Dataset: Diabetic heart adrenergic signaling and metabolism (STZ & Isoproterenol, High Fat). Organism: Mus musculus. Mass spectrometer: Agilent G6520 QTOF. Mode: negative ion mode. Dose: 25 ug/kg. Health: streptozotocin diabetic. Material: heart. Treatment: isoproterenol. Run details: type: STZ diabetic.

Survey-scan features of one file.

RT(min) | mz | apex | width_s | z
21.80 | 369.013 | 2.8e4 | 15 | 1
21.80 | 695.071 | 2.5e4 | 11 | 1
21.80 | 116.925 | 1.1e4 | 12 | -
21.80 | 136.888 | 7.5e3 | 10 | 1
21.82 | 194.900 | 6.3e4 | 14 | -
21.82 | 134.891 | 2.0e4 | 10 | -
21.82 | 176.890 | 1.4e4 | 14 | -
21.82 | 446.956 | 1.4e4 | 10 | 1
21.84 | 272.876 | 3.6e4 | 15 | 1
21.84 | 195.900 | 1.0e4 | 14 | -
21.85 | 350.852 | 8.0e3 | 16 | 1
22.02 | 289.060 | 6.2e4 | 8 | 1
22.02 | 271.050 | 5.2e4 | 8 | 1
22.02 | 155.041 | 4.9e3 | 8 | -
22.10 | 298.062 | 3.6e4 | 8 | 1
22.10 | 662.141 | 8.5e3 | 10 | 1
22.20 | 232.918 | 2.2e4 | 26 | -
22.20 | 286.904 | 7.3e3 | 25 | 1
22.23 | 208.929 | 4.5e3 | 26 | -
22.28 | 205.029 | 1.4e4 | 8 | -
22.30 | 665.052 | 5.2e3 | 11 | 1
22.48 | 111.005 | 4.2e4 | 22 | 1
22.48 | 411.067 | 4.4e3 | 23 | -
22.50 | 191.014 | 2.0e5 | 22 | 1
22.50 | 371.965 | 1.1e4 | 26 | -
22.52 | 294.986 | 3.4e4 | 24 | 1
22.53 | 197.034 | 1.2e4 | 23 | -
22.53 | 173.002 | 5.9e3 | 21 | -
22.53 | 374.961 | 5.0e3 | 26 | -
22.57 | 372.961 | 4.3e4 | 26 | -
22.57 | 293.989 | 8.4e3 | 24 | -
22.58 | 450.937 | 7.5e3 | 28 | 1
22.62 | 373.963 | 8.7e3 | 26 | -
22.63 | 742.050 | 7.3e3 | 10 | 1
22.65 | 620.005 | 6.1e3 | 10 | 1
22.85 | 129.016 | 9.3e3 | 9 | 1
22.85 | 172.999 | 4.5e3 | 13 | -
24.02 | 286.904 | 7.5e3 | 134 | -
24.29 | 426.012 | 8.5e4 | 12 | 1
24.31 | 447.993 | 1.0e4 | 13 | -
24.95 | 292.884 | 6.6e3 | 122 | -
25.02 | 208.529 | 8.0e3 | 18 | 2
25.02 | 346.047 | 4.7e3 | 17 | -
25.04 | 500.010 | 5.0e3 | 14 | 1
25.05 | 230.523 | 3.9e4 | 18 | 2
25.05 | 484.037 | 2.0e4 | 15 | 1
25.05 | 290.489 | 4.3e3 | 20 | -
25.07 | 462.056 | 1.6e5 | 15 | 1
25.07 | 260.506 | 9.7e3 | 18 | 2
25.07 | 522.019 | 9.4e3 | 14 | 1
25.07 | 134.043 | 7.8e3 | 16 | 1
25.09 | 308.499 | 1.7e4 | 20 | 2
25.90 | 172.953 | 1.7e4 | 329 | -
25.95 | 336.890 | 6.2e3 | 240 | -
25.96 | 136.932 | 4.5e3 | 283 | -
26.01 | 154.942 | 1.1e4 | 328 | -
26.20 | 258.914 | 7.6e3 | 385 | -
26.56 | 426.012 | 8.2e3 | 13 | 1
26.59 | 208.928 | 6.0e3 | 125 | -
26.68 | 232.918 | 2.4e4 | 125 | -
26.68 | 233.918 | 4.4e3 | 118 | -
26.71 | 286.904 | 8.7e3 | 120 | -
26.88 | 59.013 | 1.1e4 | 11 | -
26.88 | 325.025 | 9.1e3 | 14 | 1
26.88 | 289.050 | 7.7e3 | 14 | 1
26.89 | 211.074 | 3.4e4 | 11 | 1
26.89 | 93.032 | 2.4e4 | 11 | 1
26.89 | 271.093 | 1.0e4 | 11 | 1
27.08 | 285.091 | 1.5e4 | 11 | 1
27.08 | 643.306 | 7.2e3 | 12 | 1
27.09 | 248.966 | 5.5e3 | 35 | -
27.13 | 619.305 | 5.4e3 | 14 | 1
27.21 | 265.141 | 9.7e3 | 8 | 1
27.26 | 521.095 | 4.8e3 | 23 | -
27.29 | 409.225 | 6.3e3 | 12 | 1
27.31 | 421.217 | 1.2e4 | 9 | 1
27.31 | 519.098 | 9.3e3 | 23 | -
27.32 | 465.118 | 1.1e4 | 15 | 1
27.34 | 279.226 | 1.5e4 | 24 | 1
27.34 | 293.171 | 4.5e3 | 9 | 1
27.37 | 621.320 | 5.4e3 | 13 | 1
27.39 | 325.176 | 4.8e3 | 10 | 1
27.46 | 441.122 | 7.4e4 | 15 | 1
27.46 | 405.146 | 6.8e4 | 15 | 1
27.46 | 255.226 | 2.4e4 | 12 | 1
27.46 | 543.088 | 4.4e3 | 18 | 1
27.47 | 281.241 | 8.8e3 | 33 | 1
27.71 | 283.256 | 1.2e4 | 15 | 1
27.77 | 623.335 | 4.4e3 | 21 | 1
27.79 | 861.529 | 2.3e4 | 52 | -
27.84 | 515.139 | 6.8e3 | 17 | 1
27.89 | 834.510 | 3.9e4 | 57 | 1
27.89 | 713.169 | 4.4e3 | 20 | 1
27.94 | 862.533 | 1.3e4 | 54 | -
27.99 | 885.528 | 7.0e3 | 69 | -
28.42 | 635.193 | 4.7e4 | 24 | 1
28.42 | 599.217 | 1.6e4 | 20 | 1
28.55 | 887.543 | 4.4e4 | 82 | 1
28.55 | 836.521 | 1.1e4 | 97 | -
28.58 | 812.515 | 4.7e3 | 67 | -
28.60 | 889.550 | 7.6e3 | 79 | -
28.60 | 837.525 | 5.5e3 | 91 | -
28.68 | 810.509 | 3.0e4 | 69 | 1
28.70 | 331.258 | 5.1e3 | 74 | -
28.77 | 695.158 | 5.8e3 | 34 | -
28.88 | 1185.706 | 4.7e3 | 102 | -
28.97 | 899.543 | 5.0e3 | 90 | 1
29.41 | 787.511 | 7.2e3 | 56 | -
29.51 | 786.509 | 1.4e4 | 58 | -
29.68 | 829.264 | 6.3e3 | 56 | -
29.74 | 830.266 | 4.3e3 | 59 | -
29.81 | 793.289 | 6.4e3 | 36 | 1
29.83 | 764.495 | 1.1e4 | 120 | -
29.91 | 762.489 | 7.7e4 | 112 | -
29.99 | 763.493 | 3.7e4 | 113 | -
30.26 | 812.525 | 5.4e3 | 64 | -
30.36 | 789.509 | 2.5e4 | 95 | -
30.42 | 788.505 | 4.8e4 | 98 | -
30.46 | 790.512 | 7.9e3 | 92 | -
30.49 | 865.557 | 4.5e3 | 199 | -
30.59 | 405.145 | 7.2e3 | 280 | -
30.64 | 896.571 | 6.4e3 | 215 | -
30.76 | 894.567 | 3.3e4 | 214 | -
30.76 | 869.547 | 1.0e4 | 179 | -
30.81 | 864.554 | 8.1e3 | 215 | -
30.82 | 895.569 | 1.7e4 | 214 | -
30.82 | 893.589 | 9.9e3 | 203 | -
30.84 | 868.544 | 1.8e4 | 197 | -
30.89 | 892.585 | 1.7e4 | 206 | -
30.92 | 832.560 | 4.4e3 | 217 | -
31.68 | 794.535 | 9.6e3 | 138 | 1
31.70 | 818.564 | 4.4e3 | 188 | -
31.82 | 738.488 | 5.7e3 | 90 | 1
32.17 | 746.494 | 8.5e4 | 88 | -
32.22 | 747.497 | 4.1e4 | 94 | -
32.46 | 765.507 | 5.2e3 | 93 | -
32.63 | 772.509 | 5.2e4 | 68 | 1
32.80 | 774.516 | 8.3e3 | 81 | -
32.83 | 714.490 | 5.1e3 | 58 | -
32.91 | 871.566 | 9.3e3 | 147 | -
32.96 | 870.562 | 1.8e4 | 181 | -
33.04 | 777.510 | 5.1e3 | 57 | -
33.08 | 844.559 | 1.2e4 | 158 | -
33.13 | 776.508 | 1.0e4 | 54 | -
33.18 | 280.229 | 7.2e3 | 96 | -
33.19 | 845.562 | 6.6e3 | 154 | -
33.33 | 723.495 | 5.4e3 | 72 | -
33.34 | 279.225 | 3.3e4 | 104 | -
33.41 | 722.495 | 9.1e3 | 71 | -
33.41 | 749.506 | 7.2e3 | 153 | -
33.71 | 748.505 | 1.3e4 | 192 | -
33.76 | 820.548 | 9.6e3 | 199 | -
33.79 | 846.565 | 1.5e4 | 97 | -
33.84 | 847.568 | 7.3e3 | 96 | -
34.01 | 822.544 | 4.5e3 | 83 | -
34.04 | 821.551 | 5.0e3 | 194 | -
